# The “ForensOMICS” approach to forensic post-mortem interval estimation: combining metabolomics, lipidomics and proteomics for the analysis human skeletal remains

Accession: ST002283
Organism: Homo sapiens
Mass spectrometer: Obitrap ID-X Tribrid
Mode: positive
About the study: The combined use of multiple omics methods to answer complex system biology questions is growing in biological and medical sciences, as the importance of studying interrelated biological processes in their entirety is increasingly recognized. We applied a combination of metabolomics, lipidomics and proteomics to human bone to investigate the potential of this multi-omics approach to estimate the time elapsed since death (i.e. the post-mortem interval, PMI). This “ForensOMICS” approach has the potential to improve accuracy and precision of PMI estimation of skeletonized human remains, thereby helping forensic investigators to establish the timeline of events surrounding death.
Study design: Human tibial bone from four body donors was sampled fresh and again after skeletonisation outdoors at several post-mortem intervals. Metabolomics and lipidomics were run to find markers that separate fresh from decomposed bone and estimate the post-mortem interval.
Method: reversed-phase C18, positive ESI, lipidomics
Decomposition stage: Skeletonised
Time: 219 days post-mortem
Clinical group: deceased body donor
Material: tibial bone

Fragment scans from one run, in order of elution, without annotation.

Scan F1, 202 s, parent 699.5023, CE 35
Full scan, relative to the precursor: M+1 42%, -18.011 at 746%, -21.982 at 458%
89.0601	100
97.8567	26
101.9131	23
133.0863	60
175.8523	31
193.0162	28
287.7212	28
368.7552	28
450.4640	25
488.3589	43
552.3889	25
587.4252	96
601.4425	85
622.6042	28
656.5242	28
664.2676	25
683.5323	31

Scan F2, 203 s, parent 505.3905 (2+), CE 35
102.0672	8
117.0905	8
133.0856	100
173.4600	40
177.1118	58
199.1250	17
221.1379	28
283.1752	7
341.3417	7
362.2222	38
362.7230	9
459.2808	8
503.3059	12
547.3317	16
564.3569	8
591.3579	12
635.3835	9
679.4093	7

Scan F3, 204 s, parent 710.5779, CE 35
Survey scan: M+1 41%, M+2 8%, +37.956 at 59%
86.0968	100
89.0600	4
132.1026	8
199.1817	11
227.1768	11
245.1875	96
308.2601	6
358.2729	14
393.3509	33
421.3461	45
427.2947	6
438.3728	6
439.3562	14
524.4427	5
534.4300	9
552.4409	55
637.5309	16
665.5256	45

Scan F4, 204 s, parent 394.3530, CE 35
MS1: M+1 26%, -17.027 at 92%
66.9541	45
86.0086	42
195.1219	100
224.7711	43
280.7745	42

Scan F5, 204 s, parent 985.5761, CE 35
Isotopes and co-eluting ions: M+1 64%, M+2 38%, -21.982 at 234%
99.0429	1
146.9875	1
193.9740	1
222.2512	2
271.2906	1
321.9277	1
491.3239	4
535.0657	2
608.3834	5
654.3888	3
755.4482	6
801.4540	7
868.5309	9
878.2587	2
878.8210	1
914.5399	8
985.5739	100

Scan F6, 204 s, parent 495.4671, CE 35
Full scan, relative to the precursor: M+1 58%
97.0259	2
231.0952	2
325.1299	2
347.9355	2
391.4026	2
425.3896	5
495.4670	100

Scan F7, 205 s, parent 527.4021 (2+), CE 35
109.4462	6
128.9251	9
132.4895	8
133.0855	43
144.6526	8
150.0943	9
173.4616	100
177.1117	22
193.0930	12
194.6963	9
221.1381	15
242.2793	9
341.7853	11
510.4065	22
593.1702	10
939.8152	14

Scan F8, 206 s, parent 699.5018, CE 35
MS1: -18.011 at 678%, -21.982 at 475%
196.9366	2
264.1458	2
286.3489	2
361.1307	2
374.2677	4
441.3471	2
487.3505	12
540.4160	2
586.4188	17
598.4763	3
600.4332	4
669.4926	5
699.5021	100

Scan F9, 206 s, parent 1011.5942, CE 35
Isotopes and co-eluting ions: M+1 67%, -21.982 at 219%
124.8667	3
133.0854	3
146.8401	2
168.9413	2
219.1737	5
232.2379	3
337.8440	3
492.5555	3
534.0242	3
634.3951	5
727.8524	3
781.4678	7
793.5568	3
827.4644	5
894.5457	4
940.5538	9
966.6179	4
1011.6016	100

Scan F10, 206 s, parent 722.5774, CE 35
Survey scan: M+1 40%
86.0968	91
132.1024	7
155.1183	5
185.1658	15
213.1611	10
231.1716	100
334.2759	7
344.2568	15
401.3543	5
419.3664	57
447.3614	52
464.3879	7
465.3718	17
546.4288	8
564.4406	47
578.4561	11
649.5305	20
677.5252	51

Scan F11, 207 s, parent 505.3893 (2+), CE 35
126.1379	9
133.0855	71
147.6236	9
157.7308	8
173.4625	100
177.1119	44
221.1379	20
236.9985	12
257.0103	11
266.8080	10
281.2372	11
296.6052	12
304.7786	10
362.7241	11
434.7765	12
634.2602	11
872.9064	13
974.4690	11

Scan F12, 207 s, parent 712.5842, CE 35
86.0968	100
88.9018	32
89.0600	81
105.8518	33
117.0913	34
133.0867	97
155.9926	33
204.7913	34
219.2030	38
231.9218	31
234.9095	41
246.1904	46
366.2953	36
368.3487	44
523.2646	42
554.4482	48
569.5031	35
667.5299	47

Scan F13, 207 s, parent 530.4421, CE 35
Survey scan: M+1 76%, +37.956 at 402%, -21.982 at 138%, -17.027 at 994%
75.0854	73
97.9484	75
108.1101	81
163.1729	79
280.0662	85
508.9615	100

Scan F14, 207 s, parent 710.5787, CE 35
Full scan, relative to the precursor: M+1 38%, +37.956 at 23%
86.0968	100
132.1027	5
199.1816	9
200.1658	6
227.1767	10
245.1874	77
280.2655	4
308.2606	5
358.2728	12
393.3509	33
421.3458	32
427.2949	4
438.3727	4
439.3564	11
534.4298	7
552.4410	34
637.5302	11
665.5258	30

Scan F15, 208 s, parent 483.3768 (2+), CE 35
117.0908	9
133.0856	100
173.4543	10
173.4634	46
177.1117	44
199.6264	9
221.1380	18
283.1747	29
284.1782	14
340.2089	30
385.3686	10
415.2528	11
459.2807	11
466.3822	46
467.3871	10
503.3059	20
547.3306	11
591.3575	10

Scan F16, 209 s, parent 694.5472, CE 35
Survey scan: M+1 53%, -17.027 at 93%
86.0961	100
86.0991	15
99.1293	9
135.8863	8
173.0907	8
185.1653	18
217.1542	70
231.1697	11
322.2740	10
407.3636	53
421.3691	13
435.3573	42
439.3505	9
452.3860	9
552.4366	36
566.4380	11
623.5094	17
651.5028	19

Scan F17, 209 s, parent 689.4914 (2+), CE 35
132.1015	9
173.4620	100
186.2232	7
199.1801	19
200.1647	7
227.1745	14
245.1854	99
358.2691	12
419.3632	57
427.2919	8
447.3581	81
464.3854	9
465.3676	18
532.4450	9
560.4394	12
578.4518	47
663.5417	14
691.5289	36

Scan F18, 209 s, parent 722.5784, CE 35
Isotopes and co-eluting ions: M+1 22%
86.0968	100
132.1024	7
185.1658	18
186.1497	6
213.1611	13
231.1717	87
306.2802	7
334.2755	6
344.2568	17
419.3666	63
447.3614	57
464.3858	6
465.3722	17
546.4306	8
564.4406	50
578.4565	11
649.5308	13
677.5256	39

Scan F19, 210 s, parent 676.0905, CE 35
81.0698	70
89.0595	100
112.0073	59
118.0212	60
133.0859	68
185.8046	72
192.1048	55
236.1789	71
261.3217	62
268.9435	58
335.2720	64
363.8768	69
393.2302	63
624.6224	60

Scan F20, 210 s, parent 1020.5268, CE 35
118.1070	59
119.0878	55
134.8562	56
147.1088	59
702.7089	100

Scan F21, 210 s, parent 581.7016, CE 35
89.0594	67
133.0856	53
144.1530	47
165.0909	56
177.1117	79
348.7846	54
393.4278	100
563.5231	72

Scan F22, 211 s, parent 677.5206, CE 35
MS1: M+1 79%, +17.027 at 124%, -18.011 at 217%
86.0962	100
231.1698	50
288.0929	12
342.0051	12
419.3636	33
447.3588	48
465.3667	18
564.4355	19

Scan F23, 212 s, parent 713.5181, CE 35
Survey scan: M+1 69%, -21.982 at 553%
89.0602	3
152.8741	2
164.9212	2
200.2004	2
217.9433	2
326.1954	2
374.2685	2
441.3459	3
457.3418	2
487.3538	12
542.1160	2
554.4343	2
570.4261	4
600.4389	34
683.5108	4
695.5011	2
697.9483	2
713.5236	100

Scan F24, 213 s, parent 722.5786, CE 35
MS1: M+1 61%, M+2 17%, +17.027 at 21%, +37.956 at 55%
86.0968	100
185.1654	12
213.1604	14
217.1561	19
231.1717	91
252.9072	8
334.2758	8
344.2557	15
419.3664	32
433.3828	19
447.3618	43
461.3759	15
465.3710	22
511.3992	8
564.4403	37
578.4570	26
649.5274	16
677.5258	50

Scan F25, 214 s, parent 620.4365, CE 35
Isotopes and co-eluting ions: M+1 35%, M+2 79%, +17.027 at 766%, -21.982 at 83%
87.0436	19
89.0444	13
89.0594	36
133.0854	27
227.2005	16
233.1899	15
277.2159	16
491.2870	17
504.4350	13
592.8307	14
602.4668	18
603.4066	30
620.4404	100

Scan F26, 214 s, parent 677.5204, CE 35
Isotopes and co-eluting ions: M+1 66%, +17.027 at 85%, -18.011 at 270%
82.9362	27
86.0962	100
95.0601	26
153.9314	29
403.3706	29
461.3708	27

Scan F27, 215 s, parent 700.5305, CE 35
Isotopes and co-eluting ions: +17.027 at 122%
89.0601	100
133.0866	93
177.1128	39
296.2493	23
546.5081	24
559.2151	25
584.6546	24
683.5341	34

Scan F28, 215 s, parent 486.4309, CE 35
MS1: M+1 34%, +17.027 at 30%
89.0594	100
191.0695	63
229.9307	61
277.0962	67

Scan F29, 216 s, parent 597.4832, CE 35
84.0804	15
89.0593	7
103.1056	2
130.0859	4
133.0854	6
177.1122	3
254.2846	3
306.3148	37
308.3306	2
324.3255	6
366.3366	20
369.3474	12
411.3570	3
537.4618	16
555.4716	100
579.4747	6
580.4874	2
597.4900	5

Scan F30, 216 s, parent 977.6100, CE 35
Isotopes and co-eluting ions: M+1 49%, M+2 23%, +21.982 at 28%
136.0753	54
159.0914	97
283.1431	37
311.1381	48
419.3401	48
437.3526	75
455.3625	74
465.3469	98
483.3586	54
486.4857	36
553.8492	39
628.4127	58
646.4245	67
665.3903	34
793.4856	48
949.6128	100
972.9951	34
977.6051	60

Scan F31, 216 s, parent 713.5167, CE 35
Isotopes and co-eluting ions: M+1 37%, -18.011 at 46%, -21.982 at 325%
82.0670	4
89.0599	8
189.8480	3
342.9959	3
361.3293	4
371.1761	3
374.2686	4
487.3548	12
538.1414	4
570.4263	4
600.4390	20
683.5157	6
713.5230	100

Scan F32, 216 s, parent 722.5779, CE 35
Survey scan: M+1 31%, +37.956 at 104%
86.0968	100
185.1661	20
217.1562	52
220.0090	19
231.1717	72
419.3659	60
433.3808	32
447.3621	48
461.3755	40
564.4413	66
578.4528	38
649.5287	31
677.5239	63
700.3550	29

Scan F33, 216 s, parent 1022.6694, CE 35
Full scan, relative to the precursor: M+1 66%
107.9166	29
120.0808	35
136.0752	40
159.0915	56
168.8783	44
173.1456	46
173.1818	41
258.9597	52
273.7971	54
288.3203	54
455.3622	65
549.7783	56
628.4092	58
760.5037	64
949.6162	84
977.6102	100

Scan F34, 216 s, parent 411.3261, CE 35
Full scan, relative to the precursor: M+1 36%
69.0697	16
83.0853	13
337.6876	10
411.3263	100

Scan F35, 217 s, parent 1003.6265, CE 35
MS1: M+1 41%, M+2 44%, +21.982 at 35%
126.0783	32
134.8983	34
136.0753	46
159.0913	100
178.0840	37
235.2873	42
285.0192	47
386.0423	44
463.3681	82
491.3662	86
611.9470	58
654.4268	91
975.6352	60

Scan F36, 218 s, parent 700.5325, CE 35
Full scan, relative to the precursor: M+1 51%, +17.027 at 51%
85.1014	34
89.0574	27
89.0601	100
97.1226	29
103.0557	29
110.9852	33
117.0912	27
133.0866	87
137.9679	29
168.1060	28
363.7195	26
683.5391	45

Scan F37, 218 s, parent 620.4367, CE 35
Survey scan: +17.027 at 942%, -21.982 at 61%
89.0594	30
107.8522	9
133.0856	30
166.9617	10
277.2156	12
364.6687	11
388.3395	11
390.4116	10
439.8596	12
491.2857	19
603.4073	37
620.4420	100

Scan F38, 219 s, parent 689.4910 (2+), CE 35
173.4557	73
173.4652	89
199.1802	35
245.1853	100
419.3630	48
447.3581	60
465.3713	31
487.3171	21
553.1774	19
578.4515	44
598.6744	23
646.7004	20
663.5367	32
691.5311	65
705.5034	19
758.9493	19
863.1097	24
1249.3191	23

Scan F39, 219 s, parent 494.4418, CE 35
71.0852	72
89.0594	73
95.0852	58
114.1272	47
151.8044	42
175.1487	49
175.8235	40
182.0143	46
210.1275	46
283.2619	50
331.2549	43
365.9237	41
388.2064	42
403.3591	59
449.3625	100

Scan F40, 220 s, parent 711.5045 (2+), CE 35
142.0764	5
166.1254	5
173.4621	78
234.1971	5
244.6136	5
259.2660	5
308.6779	6
312.1357	5
376.9980	5
487.3501	7
494.7668	6
600.4363	12
713.4484	10
713.5175	100
713.5990	23
713.8275	6
1346.6229	7
1363.6234	6

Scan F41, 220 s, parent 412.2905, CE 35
66.9250	63
87.0438	100
135.8938	44
188.7920	48
282.9360	48
389.1504	47

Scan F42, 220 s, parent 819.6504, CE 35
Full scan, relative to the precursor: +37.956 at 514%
89.0595	100
133.0853	74
137.0912	45
138.9994	49
191.0769	47
221.7613	61
787.2966	67
819.6490	82

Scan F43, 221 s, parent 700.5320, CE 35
89.0600	100
133.0864	37
138.0700	22
167.1643	28
177.1126	37
410.3370	28
510.9787	25
683.5386	43

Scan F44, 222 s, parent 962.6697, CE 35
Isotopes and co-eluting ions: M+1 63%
104.9540	26
133.0855	100
148.1052	32
167.1226	38
190.8272	48
268.9383	42
385.7437	51
505.2967	51
507.0391	51
589.2131	52

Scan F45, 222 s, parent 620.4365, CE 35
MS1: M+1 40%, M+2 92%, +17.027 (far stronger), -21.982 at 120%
89.0595	36
90.1014	10
133.0854	32
177.1118	14
233.1894	13
277.2157	21
321.2398	11
322.6668	11
331.3943	10
491.2823	12
496.0911	9
539.7613	10
603.4091	30
607.5811	10
609.8387	10
620.4396	100

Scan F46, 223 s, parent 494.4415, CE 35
71.0853	62
82.9947	35
84.9273	38
85.1008	41
89.0593	67
108.1261	40
155.9731	36
165.0527	41
283.2626	60
289.0212	36
299.2927	44
356.7901	37
388.3411	40
409.3927	38
449.3628	100

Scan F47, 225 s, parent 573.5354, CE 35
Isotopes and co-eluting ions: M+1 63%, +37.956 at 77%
89.0595	3
100.8506	2
118.0335	2
120.9764	2
124.0632	2
124.0686	3
163.8231	2
186.7783	2
207.2204	3
229.2061	2
283.0431	2
288.9194	3
333.9509	3
489.1360	3
522.7495	3
541.4703	4
555.5226	6
573.5344	100

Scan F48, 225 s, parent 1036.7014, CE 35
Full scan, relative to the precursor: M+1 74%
120.0802	15
133.0853	4
207.1122	13
235.1063	4
300.1344	7
318.1446	8
336.1533	5
389.2178	7
417.2136	11
447.1996	4
497.3743	4
536.2868	7
564.2798	24
582.2910	100
596.3098	4
695.8867	4
906.5745	4
991.6198	6

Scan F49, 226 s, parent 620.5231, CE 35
87.0438	41
89.0594	90
100.0722	33
107.0847	33
121.0646	36
133.0857	94
140.9465	29
158.8576	30
182.0376	30
233.1903	36
277.2161	76
515.3665	31
603.4097	100

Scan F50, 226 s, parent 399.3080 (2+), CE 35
95.1620	1
97.5100	1
97.7860	1
99.1075	1
101.0592	1
104.3056	1
140.3440	1
159.9965	1
173.4549	2
173.4634	9
204.0208	1
323.4111	1
326.8217	1
352.3003	1
353.4457	1
370.8908	1
378.7700	1
399.3075	100

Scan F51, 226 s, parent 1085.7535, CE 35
107.0762	4
139.1566	4
145.0027	4
205.8111	6
264.0605	5
434.1108	6
604.7365	6
834.3217	7
1027.6300	6
1085.7506	100

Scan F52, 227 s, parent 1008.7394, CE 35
131.0416	64
133.0857	65
202.0193	78
205.1442	82
207.1988	77
234.2565	79
401.1144	90
769.5167	100

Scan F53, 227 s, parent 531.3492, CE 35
113.0052	7
120.8582	6
342.8070	8
414.1556	7
531.3492	100

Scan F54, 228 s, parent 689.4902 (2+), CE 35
173.4577	92
173.4673	28
184.0729	100
200.5849	8
231.1699	21
264.5594	8
274.8658	7
338.4983	7
348.1091	7
368.2788	8
433.3789	15
461.3745	14
497.8987	9
552.2092	7
663.5413	9
691.4655	68
691.5233	34
1129.3212	7

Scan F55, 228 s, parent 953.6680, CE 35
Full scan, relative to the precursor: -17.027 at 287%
129.0819	3
133.0856	4
290.8239	5
444.1930	5
604.0198	5
705.4742	5
953.6725	100

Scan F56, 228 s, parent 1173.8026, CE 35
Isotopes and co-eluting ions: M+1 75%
125.1535	3
163.9096	3
268.2687	4
327.9749	4
411.2118	4
467.0117	5
661.8781	4
1173.8013	100

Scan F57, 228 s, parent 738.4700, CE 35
102.9436	47
107.8870	51
112.0481	53
155.1770	65
157.0904	69
189.1855	72
252.7570	95
301.3024	86
372.7731	86
423.7303	93
521.8658	89
641.3380	100

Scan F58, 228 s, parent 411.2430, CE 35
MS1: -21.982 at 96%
68.8999	62
88.8723	62
234.9599	67
329.1760	100

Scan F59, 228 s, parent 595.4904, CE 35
95.0853	17
392.4244	46
393.4284	100
410.3144	13
563.5215	40
577.4866	11

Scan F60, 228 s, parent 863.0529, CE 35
109.9049	4
120.0193	5
126.0554	6
146.9231	5
289.8991	7
350.7607	7
360.0894	7
561.3150	8
568.4058	7
627.0670	7
643.8359	7
648.9310	8
672.6268	7
684.5559	7
716.3622	9
863.0531	100

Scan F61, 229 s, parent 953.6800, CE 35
109.8977	2
167.9252	3
197.8289	3
209.1139	3
441.7959	3
541.8661	3
953.6711	100

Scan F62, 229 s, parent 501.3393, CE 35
128.8551	3
142.9622	3
260.8460	3
300.1081	3
319.1356	4
344.8166	3
379.3472	4
423.2149	4
442.3695	3
443.3323	5
501.3390	100

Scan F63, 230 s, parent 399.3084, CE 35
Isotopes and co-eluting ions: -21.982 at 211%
99.9642	2
134.1501	2
342.0863	2
352.3631	2
399.3077	100

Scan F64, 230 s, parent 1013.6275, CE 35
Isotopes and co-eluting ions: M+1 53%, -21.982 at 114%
353.8613	2
371.9491	1
457.2073	2
478.3705	1
535.4971	1
620.4390	5
705.4921	3
723.4648	2
753.4787	2
767.4905	3
820.5555	3
822.5319	1
866.5595	8
895.7337	2
959.0687	2
995.6116	2
1013.6264	100

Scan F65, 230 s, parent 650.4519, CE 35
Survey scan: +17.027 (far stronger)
92.9390	3
104.8586	3
152.8714	3
288.3524	3
291.2983	3
305.9582	3
373.9901	3
454.5515	3
483.5747	3
487.1482	3
542.4871	3
558.0787	3
650.4473	100

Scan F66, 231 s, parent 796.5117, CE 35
90.1098	16
92.9323	17
98.8801	17
133.0859	32
227.2002	100
230.0235	40
279.0855	34
362.3988	34
385.3672	32
613.4794	65
737.4677	62

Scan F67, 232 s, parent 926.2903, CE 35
118.8994	60
131.0651	76
187.1779	100
281.2125	95
886.6086	99

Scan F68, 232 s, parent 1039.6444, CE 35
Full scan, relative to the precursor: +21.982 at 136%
120.0803	16
201.1238	3
207.1120	5
300.1339	4
318.1442	5
389.2186	6
417.2132	6
518.2734	3
536.2842	3
546.2710	3
551.3510	3
564.2797	11
582.2914	38
646.4562	8
793.5087	4
874.5663	3
892.5747	13
1039.6417	100

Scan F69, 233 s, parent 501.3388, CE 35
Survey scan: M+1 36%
319.1617	6
501.3398	100

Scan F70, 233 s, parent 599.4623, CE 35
107.0855	4
109.1009	4
133.0854	7
215.1786	11
216.9446	4
285.2211	8
297.1833	4
299.0312	4
305.8977	4
405.2399	5
511.3553	6
512.2221	4
529.3670	100
571.4127	4
599.4652	28

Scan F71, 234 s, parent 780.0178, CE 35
89.0594	42
90.8920	32
121.0488	40
125.9971	42
130.9668	45
152.9536	45
180.9792	50
192.0110	59
325.3827	61
346.0087	63
455.4747	61
520.9377	69
551.2338	64
636.4238	100

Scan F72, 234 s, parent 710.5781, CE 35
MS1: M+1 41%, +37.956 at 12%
86.0968	94
118.0868	7
185.1659	16
213.1609	14
217.1559	100
330.2409	16
336.2920	12
399.2635	6
421.3822	53
449.3773	59
453.3728	6
466.4042	8
467.3875	10
520.4508	7
548.4458	14
566.4562	61
637.5307	21
665.5258	46

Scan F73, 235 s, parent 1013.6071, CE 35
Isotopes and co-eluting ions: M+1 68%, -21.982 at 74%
204.0626	1
464.2140	1
473.3504	1
501.3438	1
519.3545	3
636.4119	4
682.4175	5
783.4799	6
829.4852	7
896.5631	6
924.5572	1
942.5688	10
1013.6060	100

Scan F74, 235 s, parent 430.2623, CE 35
162.0755	33
179.1837	30
248.2754	33
250.8024	42
284.0068	37
340.7963	58
358.3081	100
